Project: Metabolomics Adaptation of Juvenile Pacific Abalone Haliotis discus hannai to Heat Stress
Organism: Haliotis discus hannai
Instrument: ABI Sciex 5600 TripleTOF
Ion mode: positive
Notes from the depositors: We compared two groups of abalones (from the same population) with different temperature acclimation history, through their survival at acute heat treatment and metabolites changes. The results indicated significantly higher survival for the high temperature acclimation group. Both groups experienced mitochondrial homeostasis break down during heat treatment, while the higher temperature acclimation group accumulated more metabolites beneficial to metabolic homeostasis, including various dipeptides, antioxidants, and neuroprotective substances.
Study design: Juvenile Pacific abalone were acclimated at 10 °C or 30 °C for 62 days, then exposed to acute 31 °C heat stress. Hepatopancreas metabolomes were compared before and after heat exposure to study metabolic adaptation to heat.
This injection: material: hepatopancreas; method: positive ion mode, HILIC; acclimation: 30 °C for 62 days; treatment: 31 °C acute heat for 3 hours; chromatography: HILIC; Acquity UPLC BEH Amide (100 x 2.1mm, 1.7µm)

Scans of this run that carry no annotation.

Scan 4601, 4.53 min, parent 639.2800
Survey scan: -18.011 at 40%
m/z (Th)              Relative intensity
112.0904              0.33
118.0838              0.33
120.0849              0.33
130.0993              0.67
205.0992              0.67
219.0893              0.33
247.0674              0.33
304.0952              1.00
336.1932              0.67
337.1833              0.33
364.1268              0.33
377.1527              0.33
393.2196              0.33
421.1434              0.33
423.1558              0.67
436.3255              0.33
451.1674              0.33
455.3528              0.33
500.2388              0.33
508.1746              0.67
579.0613              0.33
639.2774              0.67

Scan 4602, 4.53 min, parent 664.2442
m/z (Th)              Relative intensity
118.0883              0.32
138.0536              0.16
153.0595              0.14
156.0538              0.14
159.1215              0.14
160.0321              0.16
189.1374              0.14
205.0992              0.14
239.2296              0.14
261.0767              0.14
271.1465              0.14
275.1202              0.14
304.1025              0.32
332.1473              0.32
423.1616              0.16
451.1584              0.16
588.2956              0.16
589.1992              0.16
590.1990              0.64
616.1368              0.16
633.1985              1.00
639.2667              0.16

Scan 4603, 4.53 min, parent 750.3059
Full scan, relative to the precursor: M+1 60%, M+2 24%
m/z (Th)              Relative intensity
141.0516              0.02
242.0613              0.14
509.2427              0.03
549.2349              0.02
633.1914              0.02
747.9645              0.01
750.2991              1.00

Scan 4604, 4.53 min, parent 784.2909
m/z (Th)              Relative intensity
534.2551              0.34
583.2314              0.07
750.2991              1.00
766.2650              0.12
784.2866              0.37

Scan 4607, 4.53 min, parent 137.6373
m/z (Th)              Relative intensity
53.0408               0.07
65.0408               0.22
67.0565               0.09
78.0362               0.26
79.0449               0.08
92.0525               1.00
93.0610               0.10
94.0682               0.95

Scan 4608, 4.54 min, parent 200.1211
m/z (Th)              Relative intensity
56.0524               0.09
65.0408               0.12
71.9564               0.05
78.0374               0.12
92.0525               0.21
93.0583               0.05
94.0668               0.29
98.9772               1.00
119.0768              0.08
127.0321              0.52
138.0585              0.18
154.0398              0.08

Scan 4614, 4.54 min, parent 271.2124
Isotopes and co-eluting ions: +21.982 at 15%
m/z (Th)              Relative intensity
45.0476               0.59
55.0584               0.06
70.0688               0.06
83.0858               0.06
98.1012               0.06
100.1157              1.00
118.0898              0.06
127.1018              0.08
134.0998              0.06
138.0585              0.06
209.1642              0.23
227.1747              0.14

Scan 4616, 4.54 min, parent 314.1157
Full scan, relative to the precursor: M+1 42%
m/z (Th)              Relative intensity
98.0580               0.04
118.0883              0.04
138.0535              0.04
157.0472              0.12
158.0808              0.04
170.1584              0.07
265.0172              0.15
281.0511              1.00
299.0679              0.09

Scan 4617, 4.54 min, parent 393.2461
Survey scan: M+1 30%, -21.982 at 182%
m/z (Th)              Relative intensity
58.0724               0.01
118.0868              0.02
127.0970              0.02
139.0277              0.01
155.0180              0.01
157.0489              0.01
167.0801              0.03
192.1038              0.01
249.1612              0.03
259.0845              0.01
265.0126              0.02
266.3021              0.01
267.0984              0.01
272.0775              0.01
272.9822              0.01
275.1038              0.01
276.1816              0.01
281.0534              0.05
283.0216              0.01
325.6816              0.01
376.1516              0.01
393.2446              1.00

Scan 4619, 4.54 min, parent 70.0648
m/z (Th)              Relative intensity
41.0419               0.08
42.0381               0.07
43.0611               0.16
51.0288               0.08
54.0124               0.08
68.0544               0.24
70.0676               1.00

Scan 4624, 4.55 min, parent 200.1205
m/z (Th)              Relative intensity
54.9886               0.04
56.0513               0.07
98.9772               1.00
118.0669              0.04
127.0337              0.71
154.0433              0.04

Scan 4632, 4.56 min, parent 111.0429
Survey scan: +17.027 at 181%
m/z (Th)              Relative intensity
41.0410               0.33
42.0381               0.29
43.0251               0.67
51.0278               0.29
53.0470               0.33
55.0584               1.00
56.0555               0.33
65.0443               0.33
77.0438               0.29
81.0477               0.33
82.0617               0.33
83.0025               0.33
95.0644               0.33
96.0700               0.33

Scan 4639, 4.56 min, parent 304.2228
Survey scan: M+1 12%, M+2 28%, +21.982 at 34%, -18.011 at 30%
m/z (Th)              Relative intensity
96.0838               0.05
100.0777              0.06
111.0439              0.05
114.0943              1.00
128.0748              0.05
214.1422              0.07

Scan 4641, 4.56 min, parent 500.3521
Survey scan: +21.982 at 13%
m/z (Th)              Relative intensity
70.0712               0.11
112.0903              0.20
129.1106              0.06
130.0977              1.00
228.1628              0.06
354.2252              0.06
371.2701              0.06
437.3240              0.06
455.3437              0.15

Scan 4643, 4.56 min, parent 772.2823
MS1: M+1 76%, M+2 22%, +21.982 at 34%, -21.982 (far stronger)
m/z (Th)              Relative intensity
140.0652              0.07
144.0210              0.07
147.0743              0.07
173.0190              0.08
175.0117              0.07
179.0032              0.07
196.0603              0.07
206.0743              0.07
242.0613              0.23
369.1152              0.08
370.2608              0.08
399.2278              0.08
531.3098              0.08
542.2751              0.23
560.2927              0.23
571.2123              0.08
643.3840              0.08
703.3282              0.08
712.1620              0.08
721.3455              0.30
769.8204              0.08
772.2708              1.00

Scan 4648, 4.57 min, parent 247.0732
m/z (Th)              Relative intensity
70.0676               0.42
112.0873              0.27
118.0883              1.00
130.0993              0.20

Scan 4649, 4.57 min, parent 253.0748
m/z (Th)              Relative intensity
70.0676               0.57
112.0873              0.23
118.0883              1.00
130.0993              0.28
139.0327              0.36
142.1033              0.06
151.0390              0.06
166.0446              0.06
190.0448              0.06

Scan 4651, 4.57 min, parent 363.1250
m/z (Th)              Relative intensity
43.0583               0.17
112.0903              0.17
118.0898              0.60
120.0834              0.17
125.0962              0.17
128.0414              0.17
136.0974              0.17
136.9939              0.20
140.0702              0.40
148.1037              0.20
170.0851              0.20
171.1442              0.20
182.9675              0.20
198.1456              0.17
198.9772              0.80
204.9402              0.20
217.0639              0.40
240.9802              0.20
242.9848              0.20
243.1359              0.20
259.0846              0.20
363.1245              1.00

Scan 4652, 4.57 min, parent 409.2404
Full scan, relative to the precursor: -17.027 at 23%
m/z (Th)              Relative intensity
41.0401               0.29
116.0524              0.33
118.0883              0.33
138.0618              0.33
138.9101              0.29
142.0882              0.29
160.0356              0.67
172.1126              0.33
202.0695              0.33
261.0062              0.29
262.9760              0.29
264.0778              0.29
264.3336              0.29
265.1590              0.67
266.1783              0.29
275.8175              0.29
288.9866              0.33
289.2900              0.29
294.0732              0.29
350.1981              0.33
363.1165              1.00
391.1741              0.33

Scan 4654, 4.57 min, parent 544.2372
m/z (Th)              Relative intensity
118.0883              0.51
127.0289              0.13
130.0993              0.13
140.0702              0.13
184.0773              0.13
241.1504              0.13
285.0608              0.13
337.2065              0.13
347.1961              0.26
375.1739              0.11
378.0346              0.11
382.0122              0.11
382.1743              0.11
386.0327              0.11
421.2039              0.26
431.2329              0.13
481.2873              0.13
482.2619              0.13
483.2067              0.13
499.3465              0.77
500.2795              0.13
501.1883              1.00

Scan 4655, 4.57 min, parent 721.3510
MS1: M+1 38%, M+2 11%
m/z (Th)              Relative intensity
118.0868              0.05
126.0505              0.10
144.0716              0.05
162.0758              0.05
173.0171              0.05
222.1010              0.15
270.0923              0.05
287.1024              0.10
305.1276              0.10
352.2470              0.05
370.2500              0.26
399.2110              0.05
421.2096              0.05
481.2965              0.05
499.3339              0.10
531.3228              0.26
542.2620              0.20
544.2830              0.20
560.2728              0.57
668.2897              0.10
703.3542              0.15
721.3417              1.00

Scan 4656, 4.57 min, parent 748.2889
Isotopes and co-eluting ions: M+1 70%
m/z (Th)              Relative intensity
118.0837              0.17
144.0632              0.20
242.0613              0.20
305.1374              0.20
370.2608              0.20
471.1829              0.20
481.1054              0.17
507.2183              0.20
531.3228              0.40
542.2653              0.60
547.2310              0.20
548.3525              0.20
551.2719              0.20
560.2827              0.60
627.9793              0.17
650.3032              0.20
703.3319              0.20
704.2714              0.20
721.1982              0.20
721.3341              1.00
721.4662              0.20
730.1623              0.20

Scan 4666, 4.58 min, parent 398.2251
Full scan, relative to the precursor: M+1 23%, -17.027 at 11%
m/z (Th)              Relative intensity
70.0664               0.06
96.0809               0.04
112.0917              0.04
129.0578              0.04
130.0992              0.06
140.0701              1.00
281.1427              0.11

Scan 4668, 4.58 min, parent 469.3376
m/z (Th)              Relative intensity
112.0872              0.25
118.0867              0.50
129.1153              0.25
130.0992              0.50
170.0831              0.75
177.1129              0.25
183.0890              0.25
184.0753              0.25
210.1468              0.50
211.1768              0.25
223.1471              0.25
226.1463              0.25
252.1132              0.25
283.1751              0.75
284.1668              0.25
288.9768              0.25
313.2790              0.25
325.2225              0.25
337.1984              0.25
354.2381              0.75
433.3156              0.50
451.3280              1.00

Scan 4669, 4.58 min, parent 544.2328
m/z (Th)              Relative intensity
130.0992              0.17
174.0944              0.17
200.9742              0.17
202.0594              0.17
228.1626              0.17
286.1815              0.17
337.2113              0.17
345.0181              0.17
347.1906              0.33
355.2703              0.17
359.2491              0.17
372.2505              0.17
412.2334              0.17
421.2208              0.66
451.3102              0.17
469.3053              0.17
481.3239              0.33
483.1754              0.33
499.3429              0.50
500.2320              0.17
501.1879              1.00
526.2361              0.17

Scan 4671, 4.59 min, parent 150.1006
m/z (Th)              Relative intensity
41.0418               0.05
42.0381               0.09
43.0417               0.05
44.0543               0.09
45.0400               0.09
56.0555               0.23
58.0670               0.23
59.0714               0.14
61.0139               1.00
65.0374               0.05
73.0523               0.14
74.0309               0.09
79.0574               0.05
84.0543               0.05
85.0130               0.05
87.0292               0.14
102.0639              0.05
104.0540              0.05
106.0690              0.05
133.0343              0.09
150.1009              0.05

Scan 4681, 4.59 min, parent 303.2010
m/z (Th)              Relative intensity
45.0476               0.26
46.0672               0.05
60.0834               0.05
96.0823               0.11
111.0468              0.05
114.0957              1.00
128.0763              0.11
174.1129              0.13
201.0997              0.05
206.1185              0.05
213.1581              0.05
224.1327              0.08
241.1546              0.13
281.1427              0.05

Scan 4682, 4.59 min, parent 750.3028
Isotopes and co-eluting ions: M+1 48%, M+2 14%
m/z (Th)              Relative intensity
114.0942              0.18
242.0567              1.00
509.2358              0.37
549.2375              0.18
550.2688              0.12

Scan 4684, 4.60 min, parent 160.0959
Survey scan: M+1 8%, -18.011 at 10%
m/z (Th)              Relative intensity
44.0563               0.05
58.0682               0.27
70.0677               0.04
72.0841               0.04
88.0786               1.00
102.0641              0.05
160.0998              0.67

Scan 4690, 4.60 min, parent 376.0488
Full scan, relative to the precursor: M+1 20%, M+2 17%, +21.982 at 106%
m/z (Th)              Relative intensity
118.0869              0.45
126.0254              1.00
